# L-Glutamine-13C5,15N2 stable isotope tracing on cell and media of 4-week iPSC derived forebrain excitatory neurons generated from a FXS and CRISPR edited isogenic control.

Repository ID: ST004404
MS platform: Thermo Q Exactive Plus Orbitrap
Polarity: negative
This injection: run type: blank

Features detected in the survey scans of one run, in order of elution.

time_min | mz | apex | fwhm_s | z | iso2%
14.18 | 228.089 | 2.2e5 | 3 | - | -
14.18 | 117.020 | 2.1e5 | 4 | - | -
14.18 | 169.051 | 1.3e5 | 4 | - | -
14.18 | 241.084 | 1.2e5 | 3 | - | -
14.18 | 232.084 | 1.1e5 | 4 | - | -
14.18 | 239.105 | 1.1e5 | 3 | - | -
14.18 | 226.073 | 1.1e5 | 3 | - | -
14.18 | 190.062 | 1.0e5 | 4 | - | -
14.18 | 229.084 | 9.9e4 | 3 | - | -
14.18 | 123.030 | 8.7e4 | 35 | - | -
14.18 | 182.046 | 8.7e4 | 4 | - | -
14.18 | 223.074 | 8.6e4 | 3 | - | -
14.18 | 257.116 | 6.8e4 | 4 | - | -
14.18 | 259.095 | 5.8e4 | 3 | - | -
14.26 | 194.939 | 7.6e4 | 58 | - | -
14.26 | 204.913 | 6.5e4 | 60 | - | -
14.31 | 135.030 | 2.7e5 | 13 | - | -
14.31 | 117.019 | 2.6e5 | 6 | - | -
14.31 | 229.084 | 1.5e5 | 3 | - | -
14.31 | 232.084 | 1.4e5 | 9 | - | -
14.31 | 76.003 | 1.2e5 | 13 | - | -
14.31 | 141.029 | 1.2e5 | 15 | - | -
14.31 | 84.019 | 1.2e5 | 15 | - | -
14.31 | 97.003 | 1.2e5 | 13 | - | -
14.31 | 244.084 | 1.1e5 | 6 | - | -
14.31 | 220.084 | 1.1e5 | 6 | - | -
14.31 | 115.014 | 9.8e4 | 13 | - | -
14.31 | 182.046 | 9.6e4 | 15 | - | -
14.31 | 239.105 | 9.5e4 | 6 | - | -
14.31 | 164.065 | 9.1e4 | 12 | - | -
14.31 | 230.068 | 8.9e4 | 13 | - | -
14.31 | 164.057 | 8.8e4 | 6 | - | -
14.31 | 182.056 | 8.7e4 | 15 | - | -
14.31 | 168.041 | 8.4e4 | 13 | - | -
14.31 | 174.041 | 8.2e4 | 15 | - | -
14.31 | 267.100 | 8.0e4 | 6 | - | -
14.31 | 258.100 | 7.9e4 | 6 | - | -
14.31 | 227.105 | 7.8e4 | 3 | - | -
14.31 | 206.068 | 7.8e4 | 16 | - | -
14.31 | 123.038 | 7.6e4 | 6 | - | -
14.31 | 221.068 | 7.1e4 | 3 | - | -
14.31 | 242.068 | 7.1e4 | 4 | - | -
14.31 | 197.083 | 7.1e4 | 6 | - | -
14.31 | 269.116 | 6.7e4 | 13 | - | -
14.31 | 135.038 | 6.7e4 | 6 | - | -
14.31 | 239.069 | 6.5e4 | 4 | - | -
14.31 | 271.095 | 6.2e4 | 7 | - | -
14.31 | 259.095 | 6.2e4 | 10 | - | -
14.31 | 215.057 | 6.1e4 | 20 | - | -
14.31 | 145.040 | 6.1e4 | 6 | - | -
14.31 | 222.078 | 6.0e4 | 12 | - | -
14.33 | 125.071 | 7.1e4 | 41 | - | -
14.35 | 156.942 | 1.3e5 | 129 | - | -
14.35 | 255.100 | 1.1e5 | 6 | 1 | 3
14.35 | 158.054 | 7.4e4 | 12 | - | -
14.35 | 257.116 | 7.2e4 | 13 | - | -
14.35 | 234.099 | 6.8e4 | 10 | - | -
14.35 | 139.974 | 6.3e4 | 48 | - | -
14.35 | 229.073 | 5.9e4 | 6 | - | -
14.40 | 223.073 | 8.7e4 | 6 | - | -
14.40 | 227.068 | 7.9e4 | 6 | - | -
14.40 | 76.987 | 7.8e4 | 7 | - | -
14.40 | 165.066 | 7.5e4 | 15 | - | -
14.40 | 180.041 | 7.0e4 | 13 | - | -
14.40 | 176.065 | 6.7e4 | 6 | - | -
14.40 | 106.048 | 6.6e4 | 9 | - | -
14.40 | 178.072 | 6.0e4 | 9 | - | -
14.40 | 231.100 | 5.8e4 | 3 | - | -
14.43 | 204.913 | 6.6e4 | 29 | - | -
14.45 | 194.939 | 7.3e4 | 52 | - | -
14.47 | 90.026 | 6.0e4 | 19 | - | -
14.50 | 131.070 | 7.9e4 | 129 | - | -
14.50 | 172.976 | 6.3e4 | 49 | - | -
14.50 | 118.008 | 6.3e4 | 29 | - | -
14.50 | 196.935 | 6.2e4 | 67 | - | -
14.50 | 159.102 | 5.9e4 | 13 | - | -
14.62 | 140.965 | 1.4e5 | 126 | - | -
14.67 | 213.186 | 1.1e5 | 288 | - | -
14.67 | 132.983 | 6.4e4 | 55 | - | -
14.69 | 117.020 | 2.0e5 | 17 | - | -
14.69 | 188.939 | 8.5e4 | 113 | - | -
14.69 | 126.904 | 6.1e4 | 9 | - | -
14.74 | 117.074 | 6.5e4 | 62 | - | -
14.74 | 115.058 | 6.1e4 | 45 | - | -
14.77 | 93.000 | 8.9e4 | 209 | - | -
14.77 | 178.933 | 8.5e4 | 112 | - | -
14.77 | 227.104 | 7.1e4 | 4 | - | -
14.77 | 176.065 | 7.0e4 | 17 | - | -
14.77 | 164.065 | 6.9e4 | 16 | - | -
14.77 | 257.079 | 5.9e4 | 4 | - | -
14.79 | 131.070 | 6.4e4 | 6 | - | -
14.84 | 117.019 | 3.2e5 | 6 | - | -
14.84 | 146.046 | 1.2e5 | 22 | - | -
14.84 | 76.987 | 1.2e5 | 9 | - | -
14.84 | 117.055 | 9.2e4 | 317 | - | -
14.84 | 186.067 | 9.1e4 | 23 | - | -
14.84 | 174.041 | 9.1e4 | 22 | - | -
14.84 | 215.057 | 8.9e4 | 16 | - | -
14.84 | 188.046 | 7.6e4 | 6 | - | -
14.84 | 121.059 | 7.3e4 | 7 | - | -
